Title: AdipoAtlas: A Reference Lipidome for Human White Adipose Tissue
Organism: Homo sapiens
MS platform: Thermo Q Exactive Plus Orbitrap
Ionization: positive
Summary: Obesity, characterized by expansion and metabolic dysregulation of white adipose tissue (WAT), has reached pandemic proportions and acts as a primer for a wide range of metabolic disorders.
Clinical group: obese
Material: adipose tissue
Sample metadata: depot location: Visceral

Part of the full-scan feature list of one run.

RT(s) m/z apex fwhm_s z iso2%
2908 177.055 2.1e6 10 - -
2909 144.982 2.7e7 7 - -
2909 146.980 1.3e7 7 - -
2911 158.027 2.9e7 5 1 -
2911 103.956 8.5e6 4 - -
2911 149.023 3.0e6 3 - -
2911 214.085 2.6e6 16 - -
2911 288.922 2.4e6 1072 - -
2911 105.954 4.5e6 2 - -
2911 100.076 4.0e6 2 - -
2911 118.087 2.4e6 20 - -
2912 226.952 4.6e6 170 - -
2913 103.956 1.3e7 2 - -
2913 105.954 7.3e6 2 - -
2913 125.986 3.0e6 26 - -
2914 103.956 2.0e7 3 - -
2914 118.087 3.6e6 3 - -
2915 146.980 4.3e7 2 - -
2915 166.011 3.9e6 4 - -
2915 220.935 2.4e6 113 - -
2915 105.954 1.3e7 2 - -
2916 214.084 2.4e6 9 - -
2916 217.089 2.1e6 23 - -
2916 131.962 3.8e6 4 - -
2917 158.027 2.7e7 2 1 -
2917 105.954 1.9e7 3 - -
2918 100.076 4.5e6 6 - -
2918 123.965 4.7e6 2 - -
2919 158.027 2.8e7 26 - -
2919 125.986 7.2e6 3 - -
2919 118.087 3.3e6 16 - -
2920 146.980 9.2e7 5 1 -
2920 103.132 1.3e7 3 - -
2920 166.011 7.8e6 5 - -
2920 100.076 4.4e6 6 - -
2920 224.128 2.3e6 9 - -
2921 103.956 5.2e7 7 1 48
2922 145.986 9.9e6 3 - -
2922 131.962 5.9e6 6 - -
2923 121.966 1.5e7 9 - -
2923 123.965 7.3e6 7 - -
2923 145.017 6.1e6 8 1 -
2924 103.956 6.1e7 5 - -
2924 214.918 2.2e6 7 - -
2925 125.986 1.3e7 5 - -
2925 105.954 2.7e7 3 - -
2925 164.013 1.9e7 15 - -
2925 166.011 8.9e6 6 - -
2925 145.017 6.8e6 11 1 -
2925 163.028 2.0e6 21 - -
2926 214.085 2.0e6 16 - -
2926 105.954 2.8e7 4 - -
2927 103.956 6.3e7 2 - -
2927 125.986 1.4e7 4 - -
2927 186.044 4.1e6 22 1 -
2927 118.065 2.1e6 15 - -
2928 216.085 1.4e7 5 - -
2928 214.918 2.4e6 3 1 -
2928 215.089 2.3e6 13 - -
2928 214.095 2.1e6 10 - -
2928 145.979 2.0e6 7 - -
2929 105.954 3.5e7 5 1 -
2929 133.960 4.0e6 16 - -
2929 181.026 1.9e6 16 - -
2930 103.956 7.4e7 4 - -
2930 121.966 1.8e7 9 - -
2930 216.085 1.3e7 10 - -
2931 103.956 6.5e7 3 - -
2931 105.954 3.0e7 5 - -
2931 164.013 1.7e7 3 - -
2932 125.986 1.3e7 12 - -
2932 198.185 1.3e7 5 - -
2932 167.013 2.6e6 23 1 -
2933 166.011 9.2e6 9 - -
2933 233.915 2.4e6 66 - -
2934 133.960 3.8e6 4 - -
2936 105.954 3.6e7 3 - -
2938 166.011 8.8e6 14 - -
2939 103.956 7.6e7 3 - -
2939 118.087 3.1e6 22 - -
2939 123.965 9.1e6 6 - -
2939 163.004 2.0e6 69 - -
2940 141.000 6.7e6 9 - -
2940 145.017 2.7e6 4 - -
2941 103.956 8.4e7 3 - -
2941 118.065 2.3e6 21 - -
2941 121.966 2.0e7 4 1 50
2941 216.085 1.2e7 5 - -
2941 252.909 2.2e6 46 - -
2941 215.089 2.1e6 11 - -
2941 214.095 2.1e6 29 - -
2943 103.956 8.2e7 3 1 -
2943 131.962 9.5e6 20 - -
2943 100.076 4.0e6 5 - -
2944 121.966 2.0e7 4 - -
2944 235.913 2.1e6 76 - -
2945 145.986 1.5e7 45 - -
2947 123.965 9.6e6 7 - -
2947 103.956 8.1e7 5 - -
2947 121.966 1.9e7 9 - -
2947 145.979 2.8e6 20 - -
2948 105.954 3.7e7 3 1 -
2948 216.085 1.2e7 11 - -
2948 133.960 4.6e6 13 1 -
2949 145.017 2.4e6 5 1 -
2951 105.954 3.5e7 7 - -
2951 147.984 7.2e6 6 1 -
2953 100.076 4.5e6 6 - -
2953 144.979 2.6e6 12 - -
2954 158.027 2.3e7 26 - -
2954 105.954 3.4e7 3 - -
2955 103.956 7.9e7 9 - -
2957 103.956 7.7e7 4 - -
2957 125.986 4.7e6 2 - -
2958 216.085 1.2e7 9 - -
2959 125.986 4.5e6 4 - -
2959 100.076 4.3e6 6 - -
2960 123.965 9.2e6 10 - -
2961 118.065 2.2e6 23 - -
2961 164.013 1.6e7 29 - -
2962 145.979 2.4e6 18 - -
2963 103.956 7.3e7 2 - -
2963 121.966 1.8e7 5 - -
2963 100.076 4.2e6 3 - -
2963 105.954 3.1e7 4 - -
2964 141.000 7.3e6 25 - -
2964 105.954 3.4e7 13 - -
2967 198.185 1.4e7 16 - -
2967 166.011 7.1e6 6 - -
2967 100.076 4.1e6 4 - -
2968 103.956 6.9e7 2 - -
2968 216.085 1.3e7 6 - -
2968 123.965 8.8e6 4 - -
2969 121.966 1.7e7 3 - -
2969 147.984 6.5e6 9 - -
2969 103.956 7.1e7 8 - -
2970 118.087 3.0e6 14 - -
2972 100.076 4.2e6 7 - -
2973 105.954 3.2e7 3 - -
2973 215.089 2.2e6 35 - -
2973 198.185 1.3e7 5 - -
2973 216.085 1.2e7 4 - -
2973 141.000 7.0e6 15 - -
2973 104.959 1.9e6 13 - -
2974 144.979 1.9e6 9 - -
2974 166.011 5.4e6 2 - -
2975 118.087 3.0e6 12 - -
2977 147.984 5.3e6 3 1 -
2978 123.965 7.4e6 4 - -
2979 166.011 5.4e6 4 - -
2979 100.076 4.4e6 8 - -
2979 118.065 2.4e6 4 - -
2980 103.956 6.6e7 5 - -
2981 158.027 2.3e7 12 - -
2981 216.085 1.2e7 7 - -
2982 144.979 2.2e6 7 - -
2983 121.966 1.5e7 9 - -
2983 123.965 7.0e6 7 - -
2983 214.084 2.2e6 11 - -
2983 103.956 6.0e7 2 - -
2985 103.956 5.9e7 2 - -
2985 100.076 3.9e6 4 - -
2985 125.986 2.5e6 7 - -
2987 118.087 2.9e6 5 - -
2987 103.956 5.9e7 3 - -
2988 105.954 2.7e7 5 - -
2990 103.956 5.6e7 3 - -
2991 100.076 3.8e6 3 - -
2992 105.954 2.5e7 6 - -
2992 158.027 2.2e7 5 - -
2994 145.986 9.7e6 2 - -
2996 103.956 5.2e7 3 - -
2996 100.076 4.3e6 6 - -
2997 105.954 2.5e7 12 1 -
2997 123.965 6.6e6 8 - -
2997 215.089 2.0e6 12 - -
2997 125.986 2.0e6 6 - -
2997 103.956 5.5e7 4 - -
2997 158.027 2.2e7 6 - -
2997 216.085 1.3e7 19 - -
2998 146.980 9.9e7 5 - -
2999 121.966 1.3e7 13 - -
3000 103.956 5.1e7 4 - -
3000 118.087 2.7e6 5 - -
3001 214.084 2.2e6 8 - -
3002 215.089 2.0e6 3 - -
3003 103.956 5.1e7 2 1 -
3003 147.984 4.1e6 2 - -
3004 123.965 6.2e6 5 - -
3005 146.980 9.2e7 9 1 -
3005 103.956 5.1e7 3 - -
3005 158.027 2.2e7 17 1 -
3005 118.087 3.1e6 7 - -
3005 131.962 5.9e6 7 - -
3005 100.076 4.6e6 8 - -
3006 166.011 4.6e6 15 - -
3008 131.962 4.8e6 4 - -
3008 118.087 2.7e6 2 - -
3008 214.084 2.2e6 10 - -
3008 216.085 1.3e7 4 - -
